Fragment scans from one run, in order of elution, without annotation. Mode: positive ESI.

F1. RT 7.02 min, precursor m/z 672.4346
(109.1097,2)
(114.0562,2)
(129.0718,2)
(159.1217,2)
(195.1003,3)
(199.1496,3)
(202.1483,2)
(213.1537,2)
(223.1031,2)
(261.1155,3)
(273.1041,3)
(279.1708,3)
(281.0612,2)
(285.2697,2)
(313.2743,4)
(325.2074,5)
(326.2175,4)
(347.2560,3)
(359.2180,6)
(377.2695,5)
(385.3265,2)
(487.3099,2)
(513.3502,3)
(608.4145,2)
(613.6691,2)
(627.4227,3)
(655.4147,3)
(668.9180,4)
(669.3996,7)
(669.4346,15)
(670.3330,3)
(670.4298,7)
(670.4817,3)
(672.4359,100)

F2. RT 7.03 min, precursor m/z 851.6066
(95.0883,1)
(121.1041,1)
(136.0774,1)
(143.0878,1)
(143.1110,1)
(184.0702,2)
(198.0863,1)
(223.1476,1)
(248.1639,1)
(273.1762,1)
(311.1984,1)
(335.2160,2)
(349.1763,1)
(353.2016,1)
(361.2066,1)
(365.1337,2)
(366.1211,2)
(421.2373,1)
(423.3277,2)
(426.2024,1)
(443.3130,2)
(444.2766,1)
(451.2855,1)
(518.3461,1)
(521.3372,1)
(575.4274,1)
(673.4615,2)
(678.4540,2)
(766.5765,1)
(847.4930,1)
(848.5639,3)
(849.1475,1)
(849.4689,1)
(849.5204,3)
(849.5652,2)
(851.6071,100)

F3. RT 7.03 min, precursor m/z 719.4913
(62.0120,2)
(107.0918,2)
(113.1300,2)
(123.0419,2)
(143.0991,2)
(147.0799,2)
(157.0141,2)
(217.0733,2)
(234.1154,2)
(267.0876,2)
(281.1711,2)
(289.1663,3)
(305.1663,2)
(319.1910,2)
(375.1977,2)
(421.0170,2)
(424.2997,2)
(448.4104,2)
(463.2496,4)
(475.3223,2)
(481.3094,2)
(488.2635,2)
(504.2859,2)
(505.3537,2)
(517.2917,2)
(531.4208,2)
(559.4598,2)
(571.3419,2)
(650.4171,2)
(715.4521,2)
(716.4629,3)
(716.9369,2)
(717.2708,2)
(717.4886,8)
(717.9649,2)
(719.4910,100)

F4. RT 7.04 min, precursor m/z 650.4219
(88.9645,2)
(144.0713,3)
(145.1024,2)
(153.1215,2)
(158.0899,2)
(201.1148,2)
(217.1055,3)
(251.1519,2)
(253.1665,3)
(281.1367,3)
(281.1778,2)
(283.2582,2)
(294.1788,2)
(325.1950,2)
(337.2489,2)
(373.2094,2)
(381.2009,3)
(435.2361,4)
(435.3315,3)
(453.2871,3)
(456.2725,3)
(499.7014,2)
(521.3339,3)
(547.3193,3)
(575.2986,2)
(590.3869,2)
(593.4095,2)
(602.4645,2)
(615.3793,2)
(642.9202,3)
(646.4069,2)
(647.3574,4)
(647.4284,10)
(647.9418,2)
(648.4600,6)
(650.4214,100)

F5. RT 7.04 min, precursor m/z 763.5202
(95.0561,7)
(123.0860,6)
(137.0976,6)
(147.0896,6)
(157.1011,6)
(184.0773,6)
(191.1843,6)
(207.8079,6)
(211.1406,6)
(251.1204,6)
(281.1902,6)
(288.0920,7)
(295.1721,6)
(307.1356,7)
(321.1515,7)
(328.2065,6)
(331.2685,6)
(335.0287,6)
(337.2416,6)
(365.1378,13)
(385.2444,6)
(417.2959,6)
(437.2902,7)
(465.2755,6)
(499.2916,6)
(507.3628,6)
(507.3967,6)
(533.3708,7)
(547.4465,7)
(574.4070,7)
(717.5105,20)
(719.4381,6)
(760.5075,11)
(761.4445,8)
(761.4924,13)
(763.5155,100)

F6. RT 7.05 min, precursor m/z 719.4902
(151.1153,3)
(173.0126,3)
(177.1858,3)
(183.0812,3)
(185.9931,3)
(200.1542,4)
(205.1163,3)
(225.1150,3)
(237.0729,3)
(271.1946,3)
(281.1723,3)
(323.1715,4)
(344.1417,4)
(365.1530,4)
(373.2233,3)
(383.1874,3)
(383.3185,3)
(387.1669,3)
(388.2475,3)
(401.2305,4)
(417.2220,4)
(419.2445,4)
(421.2103,3)
(431.3120,3)
(440.4829,3)
(448.2544,3)
(454.3078,3)
(463.2497,8)
(492.3427,3)
(624.8618,3)
(684.3937,3)
(705.4872,4)
(715.5369,3)
(716.4683,6)
(717.4695,13)
(719.4907,100)

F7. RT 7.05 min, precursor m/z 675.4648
(64.9668,1)
(107.0811,1)
(123.1124,1)
(136.0587,1)
(155.9692,2)
(163.1476,1)
(187.1502,1)
(193.1386,1)
(201.1993,1)
(234.1138,2)
(248.1262,1)
(270.2196,1)
(273.1747,1)
(311.2474,1)
(345.2365,1)
(347.2595,2)
(348.2604,5)
(351.2081,1)
(365.1464,1)
(365.2122,1)
(383.3536,1)
(395.1571,1)
(419.2213,2)
(455.3256,1)
(496.3418,1)
(507.3894,1)
(583.4111,1)
(587.4043,2)
(641.5693,1)
(641.9395,2)
(660.4189,2)
(662.4170,1)
(672.4235,4)
(672.9393,4)
(673.4363,4)
(675.4656,100)

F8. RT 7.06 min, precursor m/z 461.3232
(105.0730,12)
(108.0859,11)
(119.0948,9)
(128.0661,10)
(133.0968,8)
(137.0719,10)
(139.1705,9)
(140.0752,11)
(154.8092,9)
(160.9958,9)
(169.0495,8)
(171.1175,8)
(183.8677,8)
(193.0723,9)
(201.1260,8)
(217.1230,8)
(233.1154,10)
(235.1967,8)
(247.1717,8)
(249.1076,10)
(293.2075,8)
(296.1876,8)
(305.0620,12)
(351.1900,8)
(369.3087,8)
(383.3185,10)
(386.3847,9)
(410.3865,8)
(420.3356,8)
(428.3314,10)
(431.3038,12)
(434.9497,9)
(436.7141,11)
(458.3618,11)
(459.3061,13)
(461.3227,100)

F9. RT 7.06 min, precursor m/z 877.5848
(67.0656,3)
(125.0951,3)
(135.0771,3)
(160.0913,3)
(169.1089,3)
(185.1290,4)
(243.1119,4)
(247.1280,5)
(285.0723,5)
(288.2032,4)
(321.2226,3)
(389.2120,3)
(419.3333,3)
(451.3128,5)
(457.3263,3)
(461.3297,3)
(481.3596,4)
(493.3294,3)
(507.3222,6)
(519.3650,7)
(521.3381,4)
(537.3412,3)
(539.3113,4)
(561.3239,4)
(577.3828,3)
(579.3931,3)
(581.3859,3)
(620.3317,4)
(622.3193,3)
(625.3839,3)
(788.8351,4)
(807.5203,4)
(873.5541,5)
(874.5618,7)
(875.5892,6)
(877.5842,100)

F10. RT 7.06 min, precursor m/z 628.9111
(107.0909,3)
(109.1179,3)
(124.0817,3)
(125.0980,3)
(132.0505,3)
(135.1163,4)
(173.1277,3)
(185.1236,3)
(198.0778,5)
(209.1256,3)
(234.1590,3)
(269.1485,3)
(293.2245,3)
(297.2700,3)
(321.2425,4)
(333.1634,3)
(337.2013,3)
(347.2592,4)
(350.3223,3)
(389.2608,4)
(395.3569,3)
(409.3513,3)
(421.2657,3)
(434.4937,3)
(445.2744,3)
(447.3008,3)
(555.4031,3)
(563.3560,3)
(571.4082,3)
(608.4606,4)
(625.3698,3)
(625.4623,5)
(625.9608,3)
(626.4193,8)
(627.4043,9)
(628.9082,100)

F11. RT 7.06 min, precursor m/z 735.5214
(105.0193,5)
(112.0749,6)
(124.9372,6)
(125.0928,5)
(163.1831,6)
(174.1103,5)
(179.9147,6)
(185.1344,6)
(204.1377,5)
(209.1046,7)
(213.1767,6)
(245.1396,6)
(267.1540,8)
(277.1337,6)
(282.1020,6)
(353.2015,7)
(367.1985,6)
(374.2356,6)
(381.2385,6)
(387.2529,6)
(389.2355,8)
(419.2403,8)
(429.2578,6)
(473.3083,6)
(477.3749,6)
(507.3043,6)
(518.3730,6)
(533.3870,7)
(534.0505,6)
(692.4337,6)
(715.4949,9)
(731.4953,8)
(732.4698,9)
(732.5009,6)
(733.4852,21)
(735.5220,100)

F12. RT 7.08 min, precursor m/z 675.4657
(119.0862,2)
(121.0954,2)
(149.0568,4)
(163.0888,2)
(193.1284,2)
(197.1303,2)
(211.0569,2)
(243.1709,2)
(251.1582,2)
(277.1455,2)
(279.1508,2)
(287.1991,3)
(320.1759,2)
(341.1404,2)
(344.1677,2)
(344.7619,2)
(347.2638,4)
(348.2587,3)
(359.2203,5)
(365.1972,2)
(374.2512,3)
(402.2300,2)
(419.2241,6)
(477.2710,2)
(497.4015,2)
(499.4125,2)
(503.3218,2)
(515.3140,2)
(549.3652,3)
(605.4456,2)
(615.3843,2)
(616.6627,2)
(672.4385,4)
(672.9280,3)
(673.4302,9)
(675.4659,100)

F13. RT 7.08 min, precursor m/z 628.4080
(109.0370,3)
(133.1114,3)
(135.1210,3)
(157.0987,3)
(186.1210,3)
(195.1864,3)
(198.9184,3)
(215.1469,5)
(233.1034,4)
(283.2655,5)
(287.2043,3)
(314.2701,3)
(331.1475,4)
(331.2054,4)
(331.2432,3)
(333.1715,4)
(347.2572,4)
(354.2713,3)
(359.2216,5)
(360.2242,3)
(375.2045,4)
(411.2533,3)
(447.2967,3)
(487.2907,3)
(488.5624,3)
(525.4556,3)
(563.3807,4)
(611.4303,3)
(621.1793,3)
(625.4129,9)
(625.4667,5)
(626.3118,4)
(626.3849,4)
(626.4772,4)
(626.8735,3)
(628.4078,100)

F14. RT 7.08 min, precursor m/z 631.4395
(56.9985,1)
(124.1251,1)
(141.0536,1)
(158.1074,1)
(161.0958,1)
(196.1599,1)
(271.1498,2)
(319.2217,1)
(331.2220,2)
(333.1722,1)
(335.2258,1)
(359.2230,1)
(364.9312,1)
(375.2033,3)
(376.1578,1)
(376.1991,2)
(379.1527,1)
(389.2490,1)
(393.2003,1)
(397.9106,1)
(421.3598,1)
(447.2931,1)
(448.2816,1)
(465.2919,1)
(485.2871,1)
(505.3243,2)
(506.3377,1)
(515.2993,2)
(617.4135,1)
(621.3181,1)
(628.4100,10)
(628.9111,8)
(629.0606,2)
(629.4123,10)
(629.9092,2)
(631.4384,100)

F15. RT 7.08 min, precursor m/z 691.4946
(107.0856,5)
(113.9818,3)
(150.0587,3)
(167.0363,3)
(169.1530,4)
(181.1063,3)
(192.0955,3)
(253.1475,3)
(319.1910,3)
(345.1830,3)
(349.1622,5)
(351.2559,3)
(351.2897,3)
(359.2229,6)
(365.1385,4)
(374.2320,4)
(375.2357,3)
(397.2920,3)
(399.2087,4)
(399.9043,3)
(417.2247,4)
(435.2777,4)
(489.3566,3)
(501.3831,3)
(507.3942,3)
(521.3362,3)
(546.2097,3)
(547.3627,4)
(549.4164,3)
(623.3669,3)
(631.5057,5)
(687.4662,4)
(688.4320,8)
(689.4505,10)
(689.5590,5)
(691.4979,100)

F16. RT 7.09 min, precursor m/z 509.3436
(95.0483,7)
(105.0316,7)
(115.0821,8)
(138.1076,7)
(140.0800,7)
(147.1122,7)
(151.1471,7)
(167.1057,7)
(171.0930,7)
(173.0938,6)
(174.0763,7)
(193.9881,7)
(197.0792,18)
(211.0997,10)
(220.1015,7)
(225.1139,7)
(227.1818,7)
(233.0669,7)
(254.1313,8)
(264.1158,8)
(267.1688,9)
(275.1061,6)
(283.2724,7)
(284.1533,6)
(292.1327,6)
(299.1313,6)
(313.2730,9)
(319.2372,6)
(325.9122,7)
(335.2199,6)
(336.2601,7)
(373.2363,7)
(481.4767,7)
(506.3345,10)
(507.3643,24)
(509.3441,100)

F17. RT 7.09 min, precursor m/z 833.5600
(61.9854,3)
(109.1014,3)
(139.0816,3)
(155.0070,3)
(165.0888,3)
(189.0922,3)
(225.0707,4)
(233.1277,3)
(235.1206,3)
(287.1814,3)
(359.2188,4)
(363.1894,3)
(371.1647,3)
(391.2480,3)
(398.7480,3)
(403.3035,5)
(423.2396,3)
(433.2820,3)
(435.3036,3)
(437.2256,4)
(459.2678,3)
(465.3262,3)
(473.2567,3)
(479.3408,3)
(495.3395,3)
(509.3467,3)
(515.3659,3)
(523.3620,6)
(547.3571,4)
(551.3028,6)
(553.3340,5)
(829.4973,3)
(831.5301,9)
(831.5850,6)
(832.0191,3)
(833.5569,100)

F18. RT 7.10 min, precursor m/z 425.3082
(95.0484,81)
(105.0704,90)
(111.0584,78)
(119.0800,75)
(128.0730,67)
(131.0853,79)
(134.8624,83)
(138.1311,100)
(145.1019,62)
(149.1444,62)
(163.1148,79)
(164.1526,83)
(167.0288,75)
(172.0934,68)
(172.1482,71)
(177.1649,86)
(190.1055,73)
(193.0919,70)
(205.7807,64)
(257.2232,64)
(258.8075,78)
(264.1387,81)
(273.2620,62)
(293.2011,71)
(315.2035,81)
(322.1754,64)
(332.3084,84)
(339.3047,78)
(346.8700,73)
(350.1442,71)
(359.2067,70)
(365.2963,73)
(366.9400,86)
(408.4156,73)
(409.2921,68)
(423.2645,68)

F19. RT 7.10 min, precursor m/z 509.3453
(76.0888,6)
(93.0735,5)
(95.0872,5)
(107.0816,6)
(109.1216,6)
(113.0772,7)
(123.0751,6)
(125.0930,7)
(130.9925,6)
(136.1164,5)
(138.0867,5)
(147.0439,7)
(154.1421,8)
(166.1305,5)
(185.0319,6)
(194.1932,5)
(197.0759,39)
(203.1335,5)
(208.1321,5)
(219.1704,7)
(226.1102,6)
(227.1760,5)
(229.1644,6)
(238.0969,5)
(253.1034,10)
(264.1290,7)
(283.2659,5)
(313.2677,24)
(314.2780,15)
(366.2357,6)
(377.7604,6)
(448.3730,6)
(506.2710,7)
(507.3256,25)
(507.3718,8)
(509.3471,100)

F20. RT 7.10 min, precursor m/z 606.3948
(109.0986,4)
(135.0796,3)
(155.0817,4)
(166.1331,3)
(183.1326,4)
(184.0688,4)
(200.1404,3)
(203.1364,4)
(217.1078,3)
(283.2687,11)
(295.1383,3)
(304.2675,3)
(321.2480,4)
(323.2484,4)
(325.9340,3)
(355.8153,4)
(364.6923,3)
(377.2885,3)
(421.4377,3)
(431.3292,4)
(433.2227,3)
(437.3424,3)
(465.3348,4)
(475.2404,4)
(508.2102,4)
(509.4392,3)
(536.3975,4)
(544.3945,4)
(586.4562,4)
(591.4042,4)
(601.7103,4)
(602.8592,4)
(603.4409,56)
(604.4465,33)
(604.5421,4)
(606.3960,100)

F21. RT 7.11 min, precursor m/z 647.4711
(97.0263,2)
(111.0857,2)
(137.1350,2)
(151.1130,2)
(163.0843,2)
(181.0824,2)
(190.1329,2)
(212.1418,2)
(229.1223,2)
(252.1142,2)
(253.1794,2)
(265.1350,3)
(275.1619,2)
(281.1380,2)
(319.1822,2)
(320.2402,2)
(337.1105,3)
(359.2360,2)
(367.2067,4)
(430.8420,2)
(465.7556,2)
(515.3945,2)
(517.3390,2)
(541.2534,2)
(580.9745,2)
(583.4190,2)
(588.4550,3)
(606.8315,2)
(612.8963,2)
(641.9179,2)
(643.4252,3)
(644.4037,3)
(644.4194,3)
(645.4152,6)
(645.5072,3)
(647.4680,100)

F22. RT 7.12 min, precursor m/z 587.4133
(87.0357,2)
(123.0794,1)
(125.8815,1)
(131.0516,2)
(191.0304,2)
(199.1176,2)
(215.1228,1)
(224.2169,1)
(250.2043,1)
(252.1393,1)
(255.1828,1)
(261.1049,2)
(285.2169,2)
(315.1449,2)
(317.1774,2)
(321.2372,2)
(331.1347,3)
(331.1743,2)
(338.3235,1)
(353.2802,1)
(391.1526,1)
(435.2860,1)
(435.3233,1)
(487.3501,1)
(500.3773,1)
(523.2654,1)
(544.1622,2)
(547.6840,1)
(582.6577,1)
(583.8246,2)
(584.3830,15)
(584.8835,15)
(585.2339,2)
(585.3857,8)
(585.8866,5)
(587.4114,100)

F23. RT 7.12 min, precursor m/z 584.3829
(89.0583,3)
(97.1019,3)
(145.1000,3)
(161.1069,3)
(173.1566,3)
(177.1118,4)
(183.0947,4)
(191.1112,4)
(195.1003,5)
(227.1248,5)
(243.1376,3)
(247.1594,3)
(261.0997,3)
(261.1508,4)
(267.1152,3)
(283.2601,4)
(295.2474,3)
(313.3279,3)
(315.1645,4)
(325.1711,3)
(348.0484,3)
(367.2864,3)
(399.3102,4)
(403.2516,3)
(440.2537,3)
(465.3374,3)
(471.4761,3)
(485.3146,3)
(529.3270,3)
(566.2817,3)
(581.2827,4)
(581.3687,4)
(581.4336,5)
(582.3958,8)
(582.4438,3)
(584.3822,100)

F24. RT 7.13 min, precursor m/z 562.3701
(119.0884,2)
(137.0650,2)
(144.0833,2)
(147.0968,2)
(149.1370,2)
(153.1388,2)
(163.1096,2)
(175.0721,2)
(211.2071,2)
(233.1117,3)
(261.1465,4)
(262.0806,2)
(265.1437,2)
(267.1624,2)
(283.1619,2)
(283.2660,7)
(291.2141,2)
(363.2655,2)
(370.7779,2)
(376.2852,2)
(387.2532,2)
(389.2162,2)
(399.3274,2)
(458.3278,2)
(525.3234,2)
(551.2125,2)
(558.8230,2)
(559.0178,2)
(559.1318,3)
(559.2737,2)
(559.3532,3)
(559.4164,22)
(559.8551,3)
(560.4219,12)
(560.7917,3)
(562.3693,100)

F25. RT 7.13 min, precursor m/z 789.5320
(98.0593,5)
(107.0830,9)
(112.0960,6)
(134.9778,5)
(135.1164,6)
(154.1197,5)
(161.1044,5)
(169.1608,6)
(171.1032,6)
(172.9918,5)
(184.0714,8)
(205.1164,5)
(207.0633,5)
(231.1190,6)
(258.2829,6)
(277.1676,9)
(300.9845,7)
(303.3384,6)
(318.2538,5)
(325.3668,5)
(334.1935,5)
(363.1670,6)
(389.2044,5)
(389.2541,10)
(430.1942,5)
(447.2252,6)
(451.3008,6)
(461.2651,7)
(617.3990,6)
(785.5425,16)
(786.0504,46)
(786.4830,8)
(786.5536,11)
(787.4921,12)
(787.5399,12)
(789.5322,100)

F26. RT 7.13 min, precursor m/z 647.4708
(107.0610,6)
(111.0437,7)
(135.1194,6)
(139.0745,6)
(143.0896,6)
(149.0981,6)
(153.0576,6)
(173.1357,6)
(196.1376,6)
(197.1499,7)
(206.1458,6)
(225.1124,6)
(239.1688,6)
(251.1225,10)
(253.0368,6)
(261.1157,6)
(278.0945,6)
(281.1409,6)
(301.2157,7)
(316.0299,6)
(324.2307,6)
(325.1976,6)
(326.3467,6)
(337.1723,6)
(339.1726,9)
(341.3661,6)
(359.2215,10)
(360.1794,6)
(364.1681,11)
(377.2038,8)
(449.7674,6)
(473.3032,6)
(509.3156,6)
(641.7310,7)
(645.4370,15)
(647.4671,100)

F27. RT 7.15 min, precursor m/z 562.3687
(123.1168,1)
(149.0640,1)
(157.0987,1)
(171.1267,1)
(193.2436,1)
(199.1661,1)
(207.1366,2)
(208.1088,1)
(233.1172,1)
(261.1449,3)
(265.2155,1)
(267.1534,2)
(284.9278,1)
(293.1767,1)
(301.2100,1)
(332.2719,1)
(349.2734,1)
(359.2177,3)
(366.1969,1)
(389.2362,1)
(403.2938,2)
(490.3965,1)
(526.4219,1)
(536.6268,1)
(539.6575,1)
(540.5217,2)
(544.4214,1)
(551.7536,1)
(558.8668,1)
(559.3029,2)
(559.4172,100)
(559.8592,1)
(560.3000,2)
(560.4193,71)
(560.8143,2)
(562.3703,46)

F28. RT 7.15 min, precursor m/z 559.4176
(117.0185,1)
(128.0706,1)
(151.0737,1)
(184.0726,1)
(185.1290,1)
(190.8928,1)
(199.1118,1)
(207.1301,1)
(232.1235,1)
(233.1443,1)
(253.2074,1)
(260.2197,1)
(273.0511,2)
(291.1935,2)
(300.1981,1)
(301.2103,4)
(302.2193,1)
(317.1123,1)
(319.2191,2)
(343.1794,1)
(347.2458,2)
(351.2532,2)
(354.2822,1)
(361.2617,1)
(381.2787,1)
(448.2795,1)
(489.8947,1)
(544.5792,1)
(556.3897,2)
(557.0115,1)
(557.3511,2)
(557.3899,1)
(559.4161,100)

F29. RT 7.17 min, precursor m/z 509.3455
(109.1117,1)
(139.0393,1)
(161.8625,1)
(163.1096,2)
(169.1071,1)
(175.1510,2)
(185.1318,1)
(187.1491,2)
(193.1221,2)
(195.0640,3)
(197.0789,8)
(199.1609,1)
(215.1819,2)
(227.1788,1)
(231.1218,2)
(239.2393,2)
(251.0858,2)
(251.1296,2)
(253.1040,6)
(257.2466,4)
(275.2475,2)
(283.0649,1)
(284.1907,1)
(313.2728,5)
(314.2791,2)
(409.3320,1)
(419.3702,2)
(441.2225,3)
(442.2160,2)
(445.3372,2)
(446.3458,2)
(451.3122,2)
(491.3228,2)
(506.3575,2)
(507.3336,7)
(509.3459,100)

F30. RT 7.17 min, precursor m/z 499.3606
(70.9488,4)
(99.0780,4)
(139.0862,3)
(147.0824,4)
(147.0986,7)
(152.0800,4)
(161.0918,4)
(165.0962,3)
(169.0237,4)
(176.9081,3)
(189.1579,4)
(217.1202,4)
(223.0407,4)
(233.0882,4)
(244.0940,3)
(263.0117,4)
(263.1569,3)
(297.1056,3)
(297.2633,3)
(321.2407,3)
(321.3207,4)
(323.2718,4)
(331.2287,4)
(355.2673,3)
(381.2754,8)
(414.2023,4)
(455.6951,4)
(457.3286,4)
(462.3289,4)
(463.3375,7)
(467.2112,3)
(471.7179,4)
(481.3203,3)
(483.3733,4)
(497.3577,11)
(499.3615,100)

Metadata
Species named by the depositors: Homo sapiens
Instrument: maXis
Preparation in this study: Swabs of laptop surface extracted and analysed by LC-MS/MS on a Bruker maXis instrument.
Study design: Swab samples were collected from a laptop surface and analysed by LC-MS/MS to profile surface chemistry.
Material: laptop surface swab
Setting: laptop surface
Dataset: laptop v3
Tags: Laptop
MassIVE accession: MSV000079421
